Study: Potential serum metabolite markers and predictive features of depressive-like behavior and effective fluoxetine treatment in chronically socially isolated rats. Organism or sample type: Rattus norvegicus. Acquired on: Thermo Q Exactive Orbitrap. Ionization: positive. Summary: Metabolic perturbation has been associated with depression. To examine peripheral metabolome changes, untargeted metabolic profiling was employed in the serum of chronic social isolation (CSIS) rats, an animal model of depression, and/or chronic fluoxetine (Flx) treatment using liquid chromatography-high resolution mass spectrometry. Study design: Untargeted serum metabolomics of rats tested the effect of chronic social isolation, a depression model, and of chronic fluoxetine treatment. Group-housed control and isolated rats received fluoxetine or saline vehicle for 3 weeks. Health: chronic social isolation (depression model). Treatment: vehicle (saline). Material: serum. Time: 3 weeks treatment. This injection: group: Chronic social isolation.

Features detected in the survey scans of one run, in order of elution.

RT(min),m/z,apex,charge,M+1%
30.57,83.0803,3.9e4,-,-
30.63,104.1068,6.8e5,-,-
30.63,105.0422,2.8e5,-,-
30.75,83.0688,4.7e4,-,-
30.93,90.0548,4.2e5,-,-
30.93,108.0680,3.7e5,-,-
30.98,60.0446,4.0e5,-,-
30.98,105.0421,3.2e5,-,-
30.98,83.0802,4.3e4,-,-
31.04,83.0514,6.5e4,-,-
31.04,83.0679,5.4e4,-,-
31.10,118.0860,7.2e5,-,-
31.16,82.0480,2.5e5,-,-
31.28,79.0291,1.8e5,-,-
31.34,370.3670,2.1e5,-,-
31.34,390.3356,1.3e5,-,-
31.34,118.1224,9.0e4,-,-
31.40,64.0159,1.6e5,-,-
31.40,133.0631,2.1e4,-,-
31.46,67.0417,1.3e5,-,-
31.52,83.0715,2.6e4,-,-
31.58,104.1068,1.2e6,-,-
31.58,118.0860,7.1e5,-,-
31.58,61.0398,6.2e5,-,-
31.58,60.0446,4.3e5,-,-
31.58,108.0680,3.9e5,-,-
31.58,98.0599,2.3e5,-,-
31.58,72.0807,1.4e5,-,-
31.58,100.0786,1.9e4,-,-
31.64,663.4510,1.9e4,-,-
31.70,83.0674,4.8e4,-,-
31.87,83.0513,5.3e4,-,-
31.87,133.0631,1.8e4,-,-
31.93,98.0599,2.1e5,-,-
31.93,123.0804,2.3e4,-,-
31.99,66.0339,6.6e4,-,-
32.05,84.0576,3.6e5,-,-
32.05,83.0803,3.7e4,-,-
32.11,104.1068,8.5e5,-,-
32.11,116.0704,5.9e5,-,-
32.11,124.0885,1.8e4,-,-
32.17,146.9801,7.0e5,-,-
32.17,60.0446,4.3e5,-,-
32.17,130.0860,3.8e5,-,-
32.17,108.0680,3.4e5,-,-
32.17,83.0812,2.9e4,-,-
32.23,61.0399,5.7e5,-,-
32.23,105.0421,2.6e5,-,-
32.35,83.0819,2.4e4,-,-
32.46,116.0704,5.2e5,-,-
32.52,105.0422,2.8e5,-,-
32.64,104.1068,7.3e5,-,-
32.64,116.0704,5.8e5,-,-
32.70,118.0860,6.6e5,-,-
32.70,100.0721,1.9e4,-,-
32.76,84.0572,4.4e5,-,-
